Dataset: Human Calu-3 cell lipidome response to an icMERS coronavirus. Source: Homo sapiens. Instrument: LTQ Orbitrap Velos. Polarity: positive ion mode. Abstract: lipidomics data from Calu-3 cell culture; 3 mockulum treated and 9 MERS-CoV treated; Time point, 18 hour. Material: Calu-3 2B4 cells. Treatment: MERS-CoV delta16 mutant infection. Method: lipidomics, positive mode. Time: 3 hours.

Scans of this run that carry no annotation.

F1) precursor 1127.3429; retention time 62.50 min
1039.1122 ... 100 | 965.0554 ... 61 | 1108.9254 ... 36 | 1042.6816 ... 33 | 1110.0815 ... 30 | 876.9150 ... 24 | 548.4731 ... 18 | 830.9039 ... 15 | 1068.8019 ... 13 | 1039.9821 ... 13 | 1015.8612 ... 12 | 615.4328 ... 11 | 1090.8500 ... 11 | 969.8970 ... 11

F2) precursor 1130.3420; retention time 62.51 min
1113.9214 ... 100 | 1041.9187 ... 96 | 1112.4423 ... 56 | 1025.9722 ... 52 | 1114.6741 ... 36 | 1083.9680 ... 32 | 968.0698 ... 29 | 671.9329 ... 29 | 1069.9198 ... 29 | 906.9713 ... 25 | 548.3286 ... 24 | 1071.8555 ... 24 | 976.7830 ... 22 | 845.6919 ... 22

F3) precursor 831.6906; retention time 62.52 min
184.0182 ... 100 | 813.7651 ... 30 | 788.6953 ... 20 | 669.7665 ... 12 | 787.6788 ... 4 | 690.7974 ... 3 | 668.7720 ... 3 | 708.7440 ... 2 | 414.3966 ... 1 | 707.7346 ... 1 | 772.6665 ... 1

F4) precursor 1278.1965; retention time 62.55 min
1261.1727 ... 100 | 1191.1284 ... 61 | 1254.3257 ... 51 | 1103.1704 ... 46 | 1097.9362 ... 36 | 1262.0643 ... 34 | 1220.9382 ... 31 | 838.7717 ... 30 | 963.9386 ... 28 | 1175.2096 ... 27 | 1111.7640 ... 26 | 1234.1030 ... 24 | 651.4068 ... 23 | 932.6825 ... 23

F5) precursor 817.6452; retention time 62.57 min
183.9943 ... 100 | 655.7136 ... 72 | 184.9895 ... 20 | 654.7785 ... 13 | 632.6975 ... 8 | 799.7795 ... 6 | 774.6342 ... 6 | 758.7803 ... 3 | 186.1089 ... 2 | 676.6030 ... 2 | 757.7525 ... 1 | 694.5353 ... 1

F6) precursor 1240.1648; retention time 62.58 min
1190.9701 ... 100 | 1133.0573 ... 49 | 1117.1342 ... 30 | 1205.2535 ... 29 | 1103.0355 ... 27 | 1223.1338 ... 26 | 1206.9872 ... 18 | 1222.4624 ... 12 | 1132.1450 ... 12 | 1102.2166 ... 7 | 1028.9631 ... 5 | 1204.2085 ... 4 | 1116.3685 ... 4 | 1131.0604 ... 4

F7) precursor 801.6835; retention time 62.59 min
184.0107 ... 100 | 185.0473 ... 12 | 784.7883 ... 11 | 759.6838 ... 8 | 661.6858 ... 7 | 783.7812 ... 5 | 758.6845 ... 1

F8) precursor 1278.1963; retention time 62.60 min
1260.9542 ... 100 | 879.8082 ... 97 | 1116.0630 ... 93 | 1260.0560 ... 86 | 916.7742 ... 74 | 956.8582 ... 71 | 864.6906 ... 65 | 1221.3068 ... 65 | 1216.3864 ... 62 | 927.6887 ... 57 | 972.3898 ... 57 | 1235.2643 ... 54 | 926.9018 ... 53 | 978.9633 ... 51

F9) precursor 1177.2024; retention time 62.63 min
1129.1200 ... 100 | 1041.1927 ... 55 | 1143.3588 ... 42 | 1161.2120 ... 37 | 1145.3750 ... 30 | 1055.2864 ... 18 | 1159.9824 ... 16 | 1144.7136 ... 13 | 804.5662 ... 13 | 967.2066 ... 10 | 953.1846 ... 9 | 1118.0712 ... 7 | 1071.2678 ... 6 | 1119.9564 ... 6

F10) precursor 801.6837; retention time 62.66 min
183.9959 ... 100 | 660.6635 ... 24 | 783.7048 ... 11 | 184.9652 ... 3 | 659.6409 ... 3 | 757.6110 ... 1

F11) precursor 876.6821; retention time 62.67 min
876.6880 ... 100 | 184.0730 ... 64 | 124.9996 ... 2 | 185.0766 ... 2 | 104.1066 ... 1

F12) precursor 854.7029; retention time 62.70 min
671.6121 ... 100 | 184.0728 ... 60 | 670.6085 ... 13 | 795.6045 ... 11 | 185.0765 ... 8 | 146.9816 ... 7 | 124.9995 ... 5 | 186.0768 ... 3 | 167.9796 ... 3 | 120.9658 ... 3 | 631.6192 ... 3 | 811.5538 ... 2 | 289.2490 ... 1 | 185.9903 ... 1

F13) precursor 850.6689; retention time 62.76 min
850.6719 ... 100 | 184.0730 ... 21 | 185.0768 ... 1 | 124.9996 ... 1

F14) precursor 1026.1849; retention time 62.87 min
728.9200 ... 100 | 149.0445 ... 57 | 221.0838 ... 54 | 594.9348 ... 44 | 534.9688 ... 33 | 654.9018 ... 33 | 147.0653 ... 31 | 460.9494 ... 31 | 400.9829 ... 27 | 281.0507 ... 21 | 341.0176 ... 21 | 668.9540 ... 21 | 742.9747 ... 19 | 864.6813 ... 17

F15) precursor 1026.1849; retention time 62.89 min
993.0771 ... 100 | 905.1135 ... 23 | 1009.1686 ... 16 | 993.7675 ... 3 | 831.0817 ... 2 | 1008.2623 ... 2 | 904.4445 ... 2 | 919.1885 ... 2 | 817.0660 ... 1

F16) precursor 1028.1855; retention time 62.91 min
995.1643 ... 100 | 907.1895 ... 22 | 1011.1797 ... 16 | 993.9368 ... 5 | 906.3786 ... 4 | 995.8751 ... 3 | 921.1865 ... 2 | 1009.9713 ... 2 | 833.2220 ... 2 | 905.2941 ... 2

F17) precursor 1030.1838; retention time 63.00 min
997.1145 ... 100 | 1013.1345 ... 23 | 909.0698 ... 21 | 996.2401 ... 14 | 908.1263 ... 8 | 1012.1949 ... 4 | 907.0063 ... 3 | 723.5825 ... 3 | 923.1293 ... 2 | 428.2883 ... 1 | 835.0736 ... 1 | 821.0775 ... 1 | 997.9219 ... 1

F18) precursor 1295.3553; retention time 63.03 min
1261.2565 ... 100 | 355.1380 ... 50 | 428.9939 ... 31 | 503.0637 ... 29 | 281.0414 ... 28 | 1260.0321 ... 23 | 430.1057 ... 23 | 1277.9487 ... 13 | 504.1544 ... 11 | 356.0793 ... 11 | 431.1262 ... 10 | 1279.0865 ... 9 | 1168.0345 ... 9 | 1216.3662 ... 9

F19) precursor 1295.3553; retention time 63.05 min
1260.3802 ... 100 | 429.1145 ... 61 | 503.2293 ... 38 | 1259.3580 ... 26 | 355.1589 ... 26 | 430.1354 ... 22 | 281.1109 ... 16 | 356.1223 ... 11 | 282.1323 ... 10 | 342.1957 ... 10 | 1258.2866 ... 8 | 578.2219 ... 7 | 1189.1351 ... 7 | 1243.0005 ... 7

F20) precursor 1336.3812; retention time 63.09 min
1249.1438 ... 100 | 1319.2653 ... 99 | 1275.0988 ... 46 | 1277.2905 ... 44 | 1279.3009 ... 43 | 1320.1024 ... 37 | 796.6985 ... 36 | 1069.9849 ... 34 | 1085.9395 ... 34 | 1317.0886 ... 33 | 803.3615 ... 32 | 1248.1965 ... 31 | 1041.0428 ... 27 | 284.2748 ... 27

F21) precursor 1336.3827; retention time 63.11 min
1248.2366 ... 100 | 1276.9666 ... 80 | 1275.8435 ... 75 | 1318.0812 ... 68 | 1287.7250 ... 57 | 1056.6871 ... 51 | 794.8312 ... 47 | 1161.6613 ... 45 | 806.7784 ... 42 | 567.6712 ... 41 | 1061.0403 ... 39 | 1316.0809 ... 37 | 1052.1951 ... 36 | 1260.6488 ... 35

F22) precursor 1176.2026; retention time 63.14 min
1128.1672 ... 100 | 1142.3453 ... 90 | 1160.1127 ... 81 | 1040.1255 ... 58 | 1144.2313 ... 26 | 1054.1691 ... 20 | 1141.6487 ... 20 | 1158.9272 ... 13 | 966.2186 ... 13 | 952.2803 ... 8 | 878.1216 ... 8 | 1127.4347 ... 7 | 1070.2506 ... 7 | 1039.0638 ... 6

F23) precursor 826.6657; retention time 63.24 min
183.9835 ... 100 | 767.6680 ... 71 | 685.6697 ... 71 | 766.6976 ... 31 | 627.5854 ... 22 | 725.6450 ... 8 | 222.0013 ... 4 | 643.6933 ... 4 | 808.7556 ... 2 | 728.7453 ... 2 | 605.6161 ... 2 | 641.6237 ... 2 | 703.6298 ... 1 | 768.6218 ... 1

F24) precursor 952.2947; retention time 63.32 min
903.3106 ... 100 | 902.6422 ... 21 | 237.0328 ... 19 | 681.2180 ... 7 | 607.2130 ... 4 | 311.0780 ... 3 | 355.1705 ... 2 | 533.2499 ... 1 | 371.1107 ... 1 | 385.1358 ... 1 | 207.0216 ... 1

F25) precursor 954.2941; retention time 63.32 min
237.0787 ... 100 | 238.0792 ... 26 | 239.0753 ... 18 | 311.0971 ... 5 | 163.0601 ... 5 | 207.0682 ... 3 | 223.0632 ... 3 | 312.0980 ... 2 | 313.0952 ... 2 | 281.0500 ... 2 | 207.0309 ... 1 | 149.0447 ... 1 | 355.0689 ... 1 | 225.0429 ... 1

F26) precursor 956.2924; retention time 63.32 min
237.0788 ... 100 | 239.0753 ... 50 | 238.0792 ... 45 | 240.0764 ... 10 | 163.0602 ... 5 | 311.0972 ... 5 | 313.0945 ... 4 | 207.0683 ... 3 | 223.0634 ... 3 | 241.0714 ... 2 | 312.0969 ... 2 | 657.5086 ... 2 | 671.4861 ... 2 | 281.0501 ... 2

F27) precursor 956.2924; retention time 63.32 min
907.2474 ... 100 | 906.3839 ... 18 | 237.0079 ... 8 | 239.0217 ... 5 | 238.0160 ... 4 | 685.2073 ... 3 | 905.3071 ... 2 | 684.2499 ... 2 | 683.2651 ... 2 | 311.0880 ... 1 | 611.2019 ... 1

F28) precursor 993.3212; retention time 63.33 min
496.6785 ... 100 | 497.6860 ... 98 | 905.2813 ... 55 | 975.9175 ... 37 | 975.0262 ... 25 | 933.7206 ... 23 | 834.5385 ... 19 | 743.1813 ... 17 | 831.3591 ... 15 | 983.9257 ... 12 | 919.9227 ... 11 | 878.1158 ... 10 | 860.8428 ... 9 | 853.7392 ... 9

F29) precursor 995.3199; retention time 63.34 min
907.1055 ... 100 | 976.8398 ... 41 | 977.7136 ... 40 | 933.0938 ... 25 | 450.3153 ... 20 | 831.0168 ... 19 | 811.7030 ... 19 | 938.1142 ... 17 | 635.7112 ... 16 | 711.5403 ... 15 | 826.9050 ... 15 | 502.2601 ... 15 | 609.1836 ... 15 | 861.4418 ... 15

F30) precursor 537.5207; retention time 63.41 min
281.2130 ... 100 | 225.2157 ... 39 | 297.2905 ... 38 | 519.9520 ... 33 | 263.2673 ... 31 | 155.0710 ... 22 | 141.0547 ... 21 | 169.0879 ... 20 | 239.2019 ... 19 | 127.0305 ... 12 | 99.0484 ... 12 | 113.0776 ... 10 | 504.1135 ... 9 | 183.1541 ... 8

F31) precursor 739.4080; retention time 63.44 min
365.3327 ... 100 | 722.2023 ... 44 | 347.3239 ... 33 | 339.9453 ... 26 | 619.6325 ... 22 | 641.6174 ... 11 | 640.5832 ... 10 | 618.6549 ... 8 | 614.6572 ... 5 | 592.6049 ... 5 | 720.6543 ... 5 | 710.7974 ... 4 | 378.2995 ... 2 | 615.6949 ... 2

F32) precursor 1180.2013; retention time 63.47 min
1145.2876 ... 100 | 1131.1577 ... 35 | 1043.1598 ... 31 | 1144.4984 ... 21 | 1147.0200 ... 21 | 1057.1466 ... 14 | 1042.2972 ... 12 | 1163.2291 ... 12 | 969.1522 ... 11 | 1073.3452 ... 10 | 1162.2926 ... 6 | 1143.3204 ... 4 | 1091.1855 ... 3 | 1080.4756 ... 3

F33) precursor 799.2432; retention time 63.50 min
739.6784 ... 100 | 184.0143 ... 75 | 740.7247 ... 46 | 657.7929 ... 18 | 755.6147 ... 11 | 781.8817 ... 11 | 658.7930 ... 9 | 738.7577 ... 8 | 184.9679 ... 7 | 615.7161 ... 6 | 756.6340 ... 6 | 780.8661 ... 6 | 616.7558 ... 5 | 614.8271 ... 4

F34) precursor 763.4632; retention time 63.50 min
407.4492 ... 100 | 283.0469 ... 50 | 506.1570 ... 49 | 389.4302 ... 42 | 508.1436 ... 40 | 507.1422 ... 35 | 284.0324 ... 32 | 746.2618 ... 31 | 282.0341 ... 30 | 432.1141 ... 28 | 505.1512 ... 24 | 281.0316 ... 24 | 184.0224 ... 24 | 322.0301 ... 22

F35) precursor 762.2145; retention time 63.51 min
184.0726 ... 100 | 283.0472 ... 30 | 149.0443 ... 24 | 343.0145 ... 23 | 281.0500 ... 22 | 221.0836 ... 19 | 282.0507 ... 16 | 417.0333 ... 14 | 185.0762 ... 13 | 357.0667 ... 12 | 301.0581 ... 12 | 147.0651 ... 12 | 223.0797 ... 12 | 299.0604 ... 11

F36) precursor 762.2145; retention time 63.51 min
283.0285 ... 100 | 507.1437 ... 97 | 505.1501 ... 95 | 620.6669 ... 82 | 281.0395 ... 70 | 506.1483 ... 60 | 431.1247 ... 58 | 282.0233 ... 54 | 184.0100 ... 37 | 433.1291 ... 37 | 284.0198 ... 36 | 432.1351 ... 32 | 504.1518 ... 25 | 285.0111 ... 21

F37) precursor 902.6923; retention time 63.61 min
183.9966 ... 100 | 842.7105 ... 21 | 843.6964 ... 12 | 592.4921 ... 7 | 761.8111 ... 5 | 884.9001 ... 5 | 719.8083 ... 3 | 841.9365 ... 3 | 883.9817 ... 3 | 885.7962 ... 2 | 717.8510 ... 2 | 845.6354 ... 2 | 550.4050 ... 1 | 846.7502 ... 1

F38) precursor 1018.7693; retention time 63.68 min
960.6345 ... 100 | 1000.8392 ... 79 | 856.6290 ... 58 | 959.7005 ... 28 | 1001.7717 ... 26 | 676.6856 ... 24 | 959.0540 ... 20 | 387.9828 ... 20 | 496.8174 ... 19 | 836.6829 ... 17 | 522.6021 ... 17 | 962.5949 ... 17 | 838.7687 ... 12 | 746.8444 ... 12

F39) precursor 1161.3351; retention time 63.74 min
1113.2263 ... 100 | 355.1032 ... 63 | 429.0387 ... 55 | 1127.3890 ... 43 | 1144.1974 ... 30 | 1152.9563 ... 24 | 430.1799 ... 20 | 431.1146 ... 20 | 503.2043 ... 19 | 1111.4626 ... 16 | 1119.2738 ... 15 | 1103.8983 ... 14 | 819.4692 ... 13 | 356.1147 ... 13

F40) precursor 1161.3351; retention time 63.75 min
355.2076 ... 100 | 1112.3448 ... 58 | 430.3230 ... 41 | 356.1292 ... 37 | 503.2126 ... 36 | 429.1987 ... 26 | 1073.1176 ... 24 | 531.3818 ... 23 | 1099.0325 ... 21 | 1126.6990 ... 21 | 639.6771 ... 20 | 281.1630 ... 20 | 577.0420 ... 15 | 815.4459 ... 14

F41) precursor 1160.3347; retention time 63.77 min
1111.3760 ... 100 | 429.1337 ... 85 | 355.0728 ... 64 | 1125.3807 ... 61 | 340.9886 ... 28 | 503.1717 ... 27 | 371.1505 ... 25 | 1110.5952 ... 24 | 1109.2653 ... 12 | 1142.3217 ... 12 | 281.0742 ... 11 | 445.1470 ... 10 | 1143.0276 ... 10 | 1040.1219 ... 9

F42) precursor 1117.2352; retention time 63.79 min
995.1657 ... 100 | 1069.1064 ... 67 | 1083.0963 ... 63 | 622.6976 ... 57 | 1101.1769 ... 50 | 1011.2127 ... 41 | 994.4388 ... 32 | 981.1212 ... 23 | 907.1581 ... 22 | 1085.1965 ... 20 | 1010.5267 ... 19 | 1100.0967 ... 17 | 893.1026 ... 12 | 1084.5420 ... 10

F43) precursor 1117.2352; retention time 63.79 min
994.1192 ... 100 | 1068.1921 ... 64 | 1082.1895 ... 56 | 1010.1857 ... 53 | 1100.2288 ... 40 | 980.1590 ... 27 | 906.1598 ... 24 | 993.1608 ... 22 | 1084.2230 ... 22 | 1081.5494 ... 15 | 1099.2714 ... 13 | 1009.2623 ... 9 | 1083.3136 ... 7 | 1067.1980 ... 7

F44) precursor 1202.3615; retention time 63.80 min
1115.3057 ... 100 | 1185.1300 ... 92 | 1144.1384 ... 51 | 1186.1549 ... 45 | 1195.8915 ... 39 | 844.9492 ... 34 | 1145.3252 ... 34 | 1116.1396 ... 32 | 1114.5045 ... 30 | 1091.9670 ... 27 | 550.3780 ... 24 | 1008.7220 ... 24 | 1105.9186 ... 23 | 569.3829 ... 23

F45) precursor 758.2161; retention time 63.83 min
281.0504 ... 100 | 341.0170 ... 73 | 415.0358 ... 49 | 299.0608 ... 49 | 221.0839 ... 48 | 149.0445 ... 44 | 355.0690 ... 41 | 184.0728 ... 33 | 359.0276 ... 32 | 147.0653 ... 26 | 339.2888 ... 22 | 225.0424 ... 19 | 367.3197 ... 19 | 429.0878 ... 16

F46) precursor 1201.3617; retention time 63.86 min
1183.9807 ... 100 | 1185.0933 ... 62 | 1182.9896 ... 58 | 1113.2296 ... 42 | 1141.0989 ... 36 | 1110.9575 ... 33 | 863.7744 ... 32 | 915.9396 ... 32 | 574.6909 ... 31 | 547.3851 ... 28 | 1192.1487 ... 25 | 575.4191 ... 25 | 997.0377 ... 24 | 1139.8427 ... 24

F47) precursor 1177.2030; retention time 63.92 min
1162.2455 ... 100 | 1160.9622 ... 76 | 1144.4355 ... 59 | 1042.0254 ... 47 | 547.3475 ... 38 | 1058.9159 ... 29 | 548.3773 ... 27 | 824.5742 ... 27 | 1056.3361 ... 25 | 925.0580 ... 24 | 1119.1569 ... 23 | 1120.8340 ... 22 | 1142.6350 ... 21 | 529.3767 ... 20

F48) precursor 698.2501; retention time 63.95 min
221.0838 ... 100 | 281.0502 ... 43 | 225.0422 ... 42 | 149.0445 ... 35 | 295.1023 ... 34 | 207.0318 ... 30 | 147.0653 ... 22 | 239.0943 ... 22 | 299.0606 ... 20 | 369.1208 ... 14 | 355.0687 ... 8 | 209.0109 ... 4 | 313.1128 ... 3 | 341.0166 ... 3

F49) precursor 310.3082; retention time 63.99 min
292.2541 ... 100 | 293.1834 ... 75 | 275.3089 ... 35 | 254.2643 ... 16 | 212.2365 ... 11 | 250.1235 ... 10 | 251.2157 ... 10 | 123.0711 ... 9 | 240.1088 ... 8 | 165.1040 ... 8 | 221.2014 ... 7 | 179.1933 ... 7 | 182.2201 ... 7 | 137.0836 ... 6

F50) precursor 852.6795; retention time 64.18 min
711.7057 ... 100 | 184.0123 ... 20 | 792.7209 ... 18 | 793.6991 ... 16 | 425.4772 ... 2 | 791.7473 ... 2 | 809.7086 ... 1 | 808.6542 ... 1

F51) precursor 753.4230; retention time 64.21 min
379.3825 ... 100 | 361.3906 ... 37 | 340.0226 ... 22 | 736.4443 ... 19 | 735.6801 ... 6 | 380.3475 ... 3 | 378.0748 ... 2 | 392.3336 ... 2 | 265.2509 ... 2 | 734.5905 ... 1 | 393.2777 ... 1 | 362.3314 ... 1 | 305.3079 ... 1 | 263.2494 ... 1

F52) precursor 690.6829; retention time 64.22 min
184.0726 ... 100 | 95.0849 ... 8 | 565.3402 ... 6 | 594.6019 ... 5 | 590.3635 ... 5 | 368.9573 ... 4 | 157.1176 ... 4 | 96.0259 ... 4 | 514.8129 ... 4 | 432.6843 ... 4 | 159.0264 ... 4 | 327.6768 ... 3

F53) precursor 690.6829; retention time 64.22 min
565.4310 ... 100 | 579.4433 ... 52 | 672.6693 ... 36 | 632.7247 ... 29 | 184.0627 ... 20 | 496.7064 ... 18 | 673.6966 ... 18 | 453.2718 ... 9 | 549.6085 ... 5 | 265.3080 ... 5 | 369.3280 ... 5 | 630.6879 ... 5 | 433.2171 ... 4 | 351.3999 ... 4

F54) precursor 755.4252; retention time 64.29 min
379.3661 ... 100 | 381.3512 ... 81 | 738.3320 ... 62 | 380.4306 ... 55 | 361.4431 ... 31 | 342.0472 ... 22 | 363.4336 ... 21 | 340.0686 ... 15 | 737.2430 ... 10 | 341.0663 ... 9 | 696.6202 ... 3 | 263.2320 ... 2 | 221.2114 ... 2 | 695.6883 ... 2

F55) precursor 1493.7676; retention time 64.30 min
891.6174 ... 100 | 1476.1987 ... 76 | 895.6456 ... 65 | 877.5364 ... 53 | 760.7245 ... 52 | 847.5021 ... 51 | 1353.1149 ... 37 | 893.5758 ... 37 | 873.6791 ... 36 | 624.6165 ... 35 | 872.1375 ... 34 | 1215.9368 ... 33 | 1475.1802 ... 33 | 919.6436 ... 28

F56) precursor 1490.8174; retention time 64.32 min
873.4531 ... 100 | 899.6643 ... 72 | 1210.6252 ... 63 | 1386.9663 ... 55 | 619.2795 ... 51 | 1473.1219 ... 47 | 1461.7749 ... 45 | 888.5953 ... 42 | 925.8507 ... 40 | 1431.2037 ... 36 | 1458.8733 ... 34 | 900.5122 ... 29 | 870.5709 ... 25 | 882.5127 ... 25

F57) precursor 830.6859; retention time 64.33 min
184.0211 ... 100 | 184.9972 ... 23 | 787.6292 ... 9 | 185.9921 ... 7 | 771.6099 ... 5 | 689.6528 ... 4 | 812.8066 ... 2 | 647.6925 ... 2

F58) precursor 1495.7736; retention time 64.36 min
873.5712 ... 100 | 1436.2856 ... 66 | 1479.3091 ... 52 | 721.4966 ... 50 | 1483.0131 ... 44 | 1435.5763 ... 43 | 893.5825 ... 42 | 892.5975 ... 40 | 1478.0446 ... 34 | 1031.8939 ... 34 | 923.5691 ... 30 | 848.5997 ... 30 | 856.5004 ... 29 | 822.5879 ... 28

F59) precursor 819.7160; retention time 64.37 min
183.9398 ... 100 | 184.9429 ... 28 | 801.7332 ... 12 | 185.9566 ... 10 | 819.7064 ... 7 | 760.5517 ... 2 | 759.6231 ... 1

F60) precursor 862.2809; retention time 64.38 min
237.0786 ... 100 | 238.0791 ... 33 | 680.6293 ... 11 | 311.0970 ... 5 | 804.6217 ... 4 | 184.0726 ... 3 | 312.0978 ... 3 | 223.0632 ... 2 | 207.0681 ... 2 | 221.0838 ... 2 | 163.0599 ... 2 | 281.0502 ... 2 | 146.9814 ... 2 | 225.0421 ... 2

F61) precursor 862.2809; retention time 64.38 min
237.0566 ... 100 | 804.7508 ... 59 | 238.0529 ... 40 | 311.1470 ... 13 | 207.0248 ... 8 | 371.1500 ... 7 | 312.1490 ... 7 | 355.1062 ... 7 | 803.7040 ... 6 | 372.1490 ... 6 | 446.3093 ... 5 | 385.1624 ... 5 | 356.1208 ... 5 | 460.2053 ... 4

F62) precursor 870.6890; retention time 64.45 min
183.9775 ... 100 | 827.6518 ... 10 | 811.7769 ... 8 | 810.6536 ... 6 | 685.7273 ... 4 | 852.8516 ... 4 | 606.6030 ... 3 | 729.6743 ... 3 | 769.6138 ... 2 | 504.3853 ... 1 | 851.8659 ... 1

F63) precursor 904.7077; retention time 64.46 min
184.0109 ... 100 | 844.7158 ... 22 | 763.7471 ... 13 | 592.5374 ... 9 | 845.7716 ... 8 | 822.8286 ... 4 | 887.9139 ... 4 | 817.2163 ... 4 | 887.0731 ... 4 | 185.0304 ... 3 | 886.1331 ... 3 | 721.7123 ... 3 | 843.7188 ... 2 | 520.6260 ... 2

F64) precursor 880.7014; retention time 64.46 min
184.0729 ... 100 | 880.7101 ... 42 | 185.0765 ... 20 | 186.0772 ... 6 | 124.9995 ... 4 | 104.1067 ... 1

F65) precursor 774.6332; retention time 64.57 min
184.0245 ... 100 | 633.7093 ... 60 | 731.5992 ... 8 | 756.8117 ... 4 | 390.3235 ... 3 | 185.0040 ... 2 | 756.0216 ... 1 | 714.6883 ... 1 | 757.7348 ... 1 | 435.3932 ... 1 | 436.3683 ... 1 | 510.5519 ... 1

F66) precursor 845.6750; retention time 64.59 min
183.9975 ... 100 | 660.6866 ... 25 | 184.9918 ... 18 | 786.5316 ... 15 | 683.7319 ... 14 | 827.7673 ... 11 | 802.7665 ... 4 | 659.6174 ... 4 | 682.8414 ... 4 | 704.7743 ... 3 | 185.9878 ... 2 | 787.4997 ... 2 | 504.5279 ... 1 | 669.9306 ... 1

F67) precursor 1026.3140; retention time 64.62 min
977.3170 ... 100 | 976.4078 ... 13 | 237.0398 ... 12 | 755.2128 ... 6 | 681.1937 ... 3 | 311.0650 ... 2 | 607.2009 ... 2 | 355.0755 ... 1 | 533.2302 ... 1

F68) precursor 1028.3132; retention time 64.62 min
237.0786 ... 100 | 238.0791 ... 21 | 239.0751 ... 15 | 311.0972 ... 6 | 163.0600 ... 4 | 207.0677 ... 4 | 223.0631 ... 3 | 281.0504 ... 2 | 312.0968 ... 2 | 313.0944 ... 2 | 221.0841 ... 1 | 149.0446 ... 1 | 355.0690 ... 1 | 225.0423 ... 1

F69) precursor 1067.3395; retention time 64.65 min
1011.6909 ... 100 | 635.4811 ... 68 | 1050.0690 ... 63 | 1048.9943 ... 35 | 1007.8650 ... 24 | 728.7123 ... 24 | 801.5518 ... 24 | 460.3335 ... 23 | 461.2787 ... 21 | 979.1471 ... 20 | 757.6138 ... 18 | 955.5578 ... 18 | 727.6586 ... 16 | 459.2733 ... 15

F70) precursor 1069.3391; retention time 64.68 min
1051.0291 ... 100 | 1009.8914 ... 92 | 1013.6378 ... 86 | 1051.9161 ... 84 | 390.0508 ... 72 | 981.0654 ... 52 | 1011.7397 ... 47 | 1052.8712 ... 46 | 636.6727 ... 44 | 330.9705 ... 39 | 450.0349 ... 38 | 1026.5543 ... 33 | 995.5479 ... 31 | 980.2475 ... 30

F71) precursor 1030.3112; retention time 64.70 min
237.0784 ... 100 | 238.0791 ... 45 | 239.0750 ... 41 | 240.0767 ... 6 | 311.0970 ... 6 | 313.0945 ... 5 | 163.0603 ... 4 | 207.0677 ... 4 | 312.0971 ... 3 | 223.0637 ... 3 | 241.0707 ... 3 | 221.0842 ... 2 | 225.0568 ... 2 | 281.0492 ... 1

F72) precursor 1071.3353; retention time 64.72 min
371.0676 ... 100 | 1053.9462 ... 58 | 429.1902 ... 53 | 445.2609 ... 42 | 355.1904 ... 42 | 356.1310 ... 40 | 446.2679 ... 40 | 1012.1394 ... 37 | 372.2811 ... 32 | 520.2897 ... 32 | 341.0650 ... 30 | 342.2436 ... 24 | 326.0136 ... 21 | 986.5586 ... 19

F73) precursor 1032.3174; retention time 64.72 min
237.0784 ... 100 | 239.0750 ... 84 | 238.0791 ... 56 | 240.0757 ... 26 | 241.0721 ... 11 | 223.0624 ... 9 | 336.8299 ... 7 | 668.3292 ... 7 | 502.6750 ... 7 | 282.1535 ... 6 | 126.8410 ... 6 | 893.4348 ... 6 | 576.2834 ... 6 | 196.8813 ... 6

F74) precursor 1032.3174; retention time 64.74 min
983.3549 ... 100 | 982.5020 ... 17 | 239.0365 ... 4 | 237.0675 ... 4 | 981.3462 ... 3 | 238.0672 ... 3 | 761.2844 ... 2 | 759.3068 ... 2 | 760.3713 ... 1 | 240.0351 ... 1 | 685.2378 ... 1

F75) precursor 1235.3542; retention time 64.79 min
1187.3578 ... 100 | 429.1112 ... 64 | 355.0581 ... 56 | 1201.2457 ... 54 | 503.1744 ... 44 | 1186.6913 ... 43 | 1218.1987 ... 43 | 431.0806 ... 36 | 504.2198 ... 30 | 281.2555 ... 24 | 356.0361 ... 23 | 1219.0659 ... 22 | 1232.4050 ... 20 | 430.1480 ... 19

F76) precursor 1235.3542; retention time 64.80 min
1186.2217 ... 100 | 430.1002 ... 52 | 355.0876 ... 41 | 1185.2866 ... 33 | 1200.3643 ... 28 | 503.1615 ... 25 | 504.1510 ... 25 | 429.0586 ... 21 | 356.0895 ... 21 | 341.1052 ... 16 | 281.0109 ... 14 | 1175.8191 ... 11 | 1146.8429 ... 10 | 577.1639 ... 8

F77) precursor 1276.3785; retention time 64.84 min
1188.3763 ... 100 | 1189.2551 ... 95 | 1115.1405 ... 72 | 1218.8203 ... 63 | 1101.1117 ... 49 | 1259.3257 ... 48 | 875.7916 ... 44 | 839.8843 ... 38 | 939.9418 ... 37 | 1230.2896 ... 37 | 1101.8875 ... 35 | 686.6084 ... 34 | 1229.3717 ... 30 | 817.7626 ... 28

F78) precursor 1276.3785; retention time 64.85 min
1188.1940 ... 100 | 1114.0900 ... 74 | 860.3702 ... 58 | 848.8314 ... 58 | 1069.8158 ... 46 | 1004.9501 ... 42 | 854.8878 ... 40 | 1019.9606 ... 37 | 757.3242 ... 36 | 1258.1647 ... 33 | 1191.8807 ... 31 | 878.9955 ... 30 | 698.6136 ... 27 | 1268.7897 ... 27

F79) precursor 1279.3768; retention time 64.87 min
1262.1512 ... 100 | 1261.3153 ... 93 | 1221.1033 ... 48 | 1234.5261 ... 45 | 1194.8698 ... 41 | 1190.8468 ... 40 | 1219.6479 ... 38 | 842.7809 ... 38 | 1116.9399 ... 34 | 1215.2173 ... 34 | 1086.1096 ... 33 | 1217.3212 ... 32 | 690.2709 ... 32 | 1066.1423 ... 31

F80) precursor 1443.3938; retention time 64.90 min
278.9395 ... 100 | 296.9503 ... 51 | 573.4864 ... 30 | 575.5003 ... 29 | 198.9732 ... 23 | 871.4419 ... 23 | 869.4205 ... 19 | 547.4672 ... 18 | 601.5233 ... 15 | 897.4651 ... 14 | 843.4138 ... 13 | 853.4327 ... 12 | 717.4415 ... 11 | 851.4058 ... 9

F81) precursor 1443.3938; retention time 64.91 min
871.4933 ... 100 | 869.5508 ... 94 | 897.6141 ... 69 | 851.4889 ... 62 | 843.4845 ... 56 | 853.5267 ... 54 | 872.5515 ... 35 | 879.5544 ... 35 | 870.5275 ... 31 | 825.5023 ... 31 | 1409.2274 ... 29 | 898.5760 ... 25 | 854.5488 ... 20 | 844.4521 ... 20

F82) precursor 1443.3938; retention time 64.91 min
1408.3896 ... 100 | 871.4976 ... 99 | 869.4756 ... 97 | 897.5797 ... 88 | 851.5110 ... 55 | 843.6119 ... 48 | 429.0051 ... 47 | 853.5040 ... 43 | 1407.3539 ... 37 | 825.5063 ... 36 | 879.5874 ... 35 | 355.0307 ... 34 | 503.1308 ... 24 | 504.2330 ... 20

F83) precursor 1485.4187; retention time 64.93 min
1468.1327 ... 100 | 880.4502 ... 71 | 1188.6423 ... 38 | 894.4733 ... 37 | 828.8455 ... 31 | 885.5438 ... 31 | 1202.9657 ... 30 | 1160.7468 ... 26 | 912.4043 ... 24 | 1395.2266 ... 24 | 1421.0663 ... 24 | 659.0668 ... 23 | 1051.7477 ... 23 | 836.5181 ... 23

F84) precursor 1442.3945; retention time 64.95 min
1406.9125 ... 100 | 429.2452 ... 89 | 1407.5907 ... 77 | 503.1382 ... 43 | 355.1394 ... 40 | 1405.8059 ... 23 | 1424.2555 ... 20 | 445.1697 ... 16 | 869.5665 ... 16 | 877.4973 ... 15 | 1355.0510 ... 15 | 867.6428 ... 13 | 851.5743 ... 13 | 341.0874 ... 13

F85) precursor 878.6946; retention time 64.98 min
184.0167 ... 100 | 737.7676 ... 45 | 818.7427 ... 45 | 819.7532 ... 30 | 817.8561 ... 5 | 860.8327 ... 3 | 695.7533 ... 3 | 592.6496 ... 3 | 736.9166 ... 2 | 184.8097 ... 2 | 835.7622 ... 2 | 834.5849 ... 2 | 796.7612 ... 1 | 566.6276 ... 1

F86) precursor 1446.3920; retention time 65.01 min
274.9680 ... 100 | 278.9387 ... 33 | 296.9506 ... 19 | 575.4984 ... 16 | 599.4990 ... 16 | 573.4901 ... 12 | 576.4979 ... 11 | 256.9590 ... 10 | 548.4631 ... 9 | 198.9756 ... 8 | 597.4924 ... 7 | 574.4874 ... 7 | 135.1147 ... 6 | 601.5121 ... 6

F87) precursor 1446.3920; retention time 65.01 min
873.5029 ... 100 | 847.4764 ... 86 | 871.4812 ... 85 | 872.5225 ... 46 | 849.5385 ... 44 | 898.4841 ... 38 | 573.4500 ... 33 | 1411.1399 ... 32 | 599.6653 ... 30 | 848.4175 ... 29 | 899.4835 ... 28 | 845.4985 ... 27 | 874.5996 ... 25 | 854.6094 ... 23

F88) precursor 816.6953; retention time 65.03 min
675.7100 ... 100 | 184.0011 ... 52 | 798.8042 ... 10 | 184.9952 ... 6 | 631.6539 ... 4 | 692.7440 ... 2 | 757.6154 ... 2

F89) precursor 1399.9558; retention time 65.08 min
1382.2356 ... 100 | 851.5585 ... 87 | 575.5869 ... 61 | 852.6439 ... 60 | 850.6567 ... 57 | 824.5383 ... 57 | 573.5467 ... 55 | 577.5752 ... 55 | 823.6084 ... 55 | 825.5493 ... 53 | 1335.1609 ... 50 | 1356.1119 ... 50 | 878.6593 ... 46 | 1381.2303 ... 43

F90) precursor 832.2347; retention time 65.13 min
355.0688 ... 100 | 281.0504 ... 52 | 221.0839 ... 48 | 341.0169 ... 28 | 149.0445 ... 24 | 415.0356 ... 23 | 299.0607 ... 23 | 285.0089 ... 15 | 147.0653 ... 14 | 266.9984 ... 14 | 359.0274 ... 13 | 400.9834 ... 13 | 225.0423 ... 12 | 239.0945 ... 10

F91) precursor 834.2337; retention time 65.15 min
355.0691 ... 100 | 221.0840 ... 71 | 357.0669 ... 66 | 281.0505 ... 65 | 356.0698 ... 51 | 149.0446 ... 40 | 299.0609 ... 28 | 341.0168 ... 27 | 283.0478 ... 24 | 282.0510 ... 24 | 147.0653 ... 22 | 417.0338 ... 20 | 415.0353 ... 19 | 343.0149 ... 19
